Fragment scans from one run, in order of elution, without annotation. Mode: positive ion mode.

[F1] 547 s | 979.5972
979.597/100
683.366/4
684.370/2
699.355/2
817.543/1
700.357/1
780.543/1
781.553/1

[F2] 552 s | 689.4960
689.497/100
687.483/23
353.227/15
409.261/10
686.459/9
410.259/6
337.273/6
354.229/5
184.075/4
197.081/4

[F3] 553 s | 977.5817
977.581/100
683.366/3
697.344/3
684.367/1
698.350/1
699.345/1
815.528/1

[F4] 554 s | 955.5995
337.273/100
613.482/78
351.254/55
277.216/40
614.488/34
338.278/25
259.205/13
775.538/13
352.256/11
333.242/10

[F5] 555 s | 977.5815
977.581/100
697.339/5
683.361/3
684.375/1
698.349/1
699.362/1
815.525/1
781.546/1
780.545/1
597.482/1

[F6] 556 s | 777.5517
184.073/100
146.982/84
597.485/75
721.477/60
575.503/32
598.490/25
615.503/20
722.480/16
616.497/11
576.504/9

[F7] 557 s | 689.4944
689.497/100
687.480/11
686.462/9
337.273/6
337.242/6
140.068/6
531.399/5
597.500/5
313.278/5
391.240/5

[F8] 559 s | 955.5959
613.485/100
337.275/80
277.217/54
351.254/50
614.487/42
338.277/20
806.570/12
278.218/12
352.253/11
955.594/9

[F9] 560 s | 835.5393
575.503/100
833.539/98
576.508/43
835.551/36
573.488/23
577.511/11
776.594/11
574.490/10
521.311/9
239.238/8

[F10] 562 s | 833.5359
575.503/100
833.539/51
576.506/40
573.488/30
574.493/15
776.593/10
652.601/9
263.238/7
831.527/7
577.509/6

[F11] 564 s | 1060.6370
1060.639/100
806.572/9
780.555/8
184.074/6
781.562/5
807.571/4
835.666/4
721.459/4

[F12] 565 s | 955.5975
955.596/100
277.215/7
337.272/4
699.357/4
613.479/4
184.073/3
351.253/2
614.484/2
815.522/2
700.357/2

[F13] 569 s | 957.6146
337.274/100
955.596/53
615.499/37
353.268/36
338.277/28
279.233/23
616.504/17
354.273/8
261.222/7
335.261/7

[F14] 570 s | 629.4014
629.404/100
626.564/11
123.041/9
147.115/9
337.269/8
263.237/7
627.568/6
627.441/6
255.120/6
283.117/6

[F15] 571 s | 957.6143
337.274/100
353.270/42
615.499/40
279.231/31
954.583/26
338.277/23
953.580/20
955.593/18
616.503/18
354.271/11

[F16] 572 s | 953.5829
953.581/100
337.274/65
615.500/33
353.269/32
279.232/20
338.277/12
616.503/10
777.549/10
261.220/8
354.271/6

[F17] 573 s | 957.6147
337.274/100
615.499/50
353.268/49
954.587/32
953.581/26
279.231/23
338.278/22
955.593/21
616.500/19
261.221/12

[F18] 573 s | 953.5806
337.274/100
953.581/87
353.269/57
615.497/47
279.232/22
338.278/19
616.503/15
777.550/10
261.222/7
335.259/7

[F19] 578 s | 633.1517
633.151/100
357.066/5
631.469/3
299.060/3
301.062/3
355.067/3
337.274/2
223.064/2
631.422/2
598.895/2

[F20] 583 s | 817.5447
817.544/100
521.309/11
184.073/10
537.304/6
522.312/3
538.305/2
337.273/1
185.077/1
523.317/1
319.224/1

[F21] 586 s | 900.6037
900.603/100
305.979/2
597.483/2
782.467/2
739.544/1
738.542/1
220.038/1
896.711/1
780.546/1
783.465/1

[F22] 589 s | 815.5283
184.073/100
815.527/84
521.307/7
185.076/6
535.288/5
522.313/3
813.685/2

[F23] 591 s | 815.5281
815.528/100
184.073/90
535.288/11
521.308/6
185.077/6
536.288/3
125.000/2
522.314/2
813.686/2
637.481/2

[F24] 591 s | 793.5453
184.073/100
337.275/34
277.216/15
351.252/14
613.482/13
195.002/10
338.275/8
614.487/8
179.143/7
185.077/5

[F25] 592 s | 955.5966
955.595/100
337.275/10
184.073/6
699.357/6
355.288/5
815.534/5
816.530/5
617.515/4
339.293/4
953.591/3

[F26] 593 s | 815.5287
184.073/100
815.529/23
185.076/6
813.686/3
535.292/3

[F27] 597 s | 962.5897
962.589/100
681.347/8
683.360/7
682.348/3
684.364/2
799.537/2

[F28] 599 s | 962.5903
962.590/100
681.347/10
683.362/6
682.349/3
684.365/2
799.534/1

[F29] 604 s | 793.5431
184.073/100
793.547/71
791.526/43
195.003/25
736.531/21
605.550/17
185.076/11
337.272/10
537.301/7
606.558/6

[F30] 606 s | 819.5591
817.543/100
819.557/58
521.307/8
537.300/6
184.073/5
523.324/4
522.313/2
538.306/2

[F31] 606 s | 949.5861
949.586/100
780.553/8
184.071/7
669.346/6
817.557/5
818.544/5
146.982/4
670.334/4
673.491/3
782.588/3

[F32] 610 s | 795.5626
738.549/100
184.073/79
337.273/70
739.555/49
353.269/38
792.532/35
615.498/35
279.233/24
338.276/23
793.527/20

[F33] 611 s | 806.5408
738.549/100
739.553/47
184.071/15
740.559/15
146.981/15
623.502/10
747.490/6
624.510/5
761.534/5
86.096/4

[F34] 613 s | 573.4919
573.497/100
571.468/10
235.130/5
181.086/5
97.100/4
109.103/4
571.330/4
336.304/3
219.100/3
329.151/3

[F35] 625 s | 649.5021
649.502/100
647.484/13
337.235/9
393.265/4
338.236/3
335.219/2
313.277/2
394.261/1
391.239/1
314.276/1

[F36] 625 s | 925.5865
925.588/100
683.359/5
922.015/3
669.344/2
764.524/2

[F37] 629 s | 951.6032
951.603/100
683.358/7
671.359/5
337.272/4
184.075/3
608.564/3
626.565/3
780.549/3

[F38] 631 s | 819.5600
819.557/100
655.491/11
816.531/9
184.073/8
523.323/7
764.565/6
537.309/6
817.532/5
656.488/4
591.502/3

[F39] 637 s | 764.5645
764.564/100
184.075/14
262.253/14
311.248/5
761.528/4
263.244/4
251.130/4
761.590/4
80.947/3
221.110/3

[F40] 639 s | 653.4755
653.475/100
317.207/19
373.238/7
374.235/4
337.269/2
311.292/2
193.086/2
135.079/2

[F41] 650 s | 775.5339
775.534/100
495.294/18
184.074/11
521.309/8
591.556/5
496.301/4
592.557/4
473.237/4
522.304/4
337.274/3

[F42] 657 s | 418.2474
151.075/100
416.365/37
150.067/28
152.081/25
191.107/21
177.090/7
122.071/5
321.144/4
164.082/3
121.062/3

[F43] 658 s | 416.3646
151.075/100
416.364/34
150.067/26
191.106/24
152.080/16
192.112/5
177.090/5
205.120/4
123.081/4
122.073/3

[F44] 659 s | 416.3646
151.075/100
416.365/25
150.067/25
191.107/20
152.080/13
177.090/7
122.072/5
123.081/4
164.083/3
192.111/3

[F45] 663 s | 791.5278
791.528/100
535.289/12
511.288/9
789.546/8
615.496/5
536.293/4
616.498/2
512.290/2
509.311/1
507.289/1

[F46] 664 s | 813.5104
813.511/100
557.270/25
533.264/12
535.298/9
537.310/7
137.057/7
558.276/5
536.288/5
810.443/5
209.072/5

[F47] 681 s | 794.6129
794.611/100
792.591/1

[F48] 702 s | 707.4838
639.496/100
640.501/43
641.506/11
90.977/3

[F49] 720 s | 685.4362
685.436/100

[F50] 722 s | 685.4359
685.436/100

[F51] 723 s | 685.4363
685.436/100

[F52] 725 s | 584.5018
584.500/100
308.294/30
306.280/11
581.361/10
328.263/6
582.362/6
324.289/6
581.287/5
326.304/5
123.041/3

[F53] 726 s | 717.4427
717.445/100
461.202/34
437.206/20
142.946/11
619.475/5
715.436/5
623.498/5
462.207/5
124.936/5
601.524/4

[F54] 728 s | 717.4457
717.443/100
461.204/35
437.200/19
124.936/11
621.488/9
462.212/8
715.432/8
619.470/8
623.504/5
369.186/5

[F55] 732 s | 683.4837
615.496/100
616.500/41
617.502/9

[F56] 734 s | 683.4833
615.496/100
616.500/53
617.499/13
90.975/4
323.143/4
193.081/3
237.110/3
321.167/2
351.183/2
329.161/2

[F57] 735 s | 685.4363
685.435/100
615.497/56
616.499/18
683.443/6
617.505/6
683.548/4
297.132/4
253.102/3
137.058/3
223.091/3

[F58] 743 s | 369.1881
181.083/100
237.109/89
367.175/77
295.152/67
209.078/61
123.042/58
177.090/48
197.079/46
369.190/46
223.091/37

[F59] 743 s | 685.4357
685.435/100
615.497/31
616.497/17
123.042/7
683.411/6
683.455/5
295.150/5
269.142/5
237.107/4
137.056/4

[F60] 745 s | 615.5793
615.580/100
123.042/3
237.112/3
329.157/2
295.150/2
309.167/2
613.486/2
613.567/2
221.112/2
209.078/1

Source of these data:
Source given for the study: food metagenome
Instrument: maXis
Preparation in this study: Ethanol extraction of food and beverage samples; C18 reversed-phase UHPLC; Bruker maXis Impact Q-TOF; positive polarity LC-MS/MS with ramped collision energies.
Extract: ethanol
Material: food and beverage
Method: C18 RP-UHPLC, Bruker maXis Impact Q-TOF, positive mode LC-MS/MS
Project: Global Foodomics dataset 3500
Accession: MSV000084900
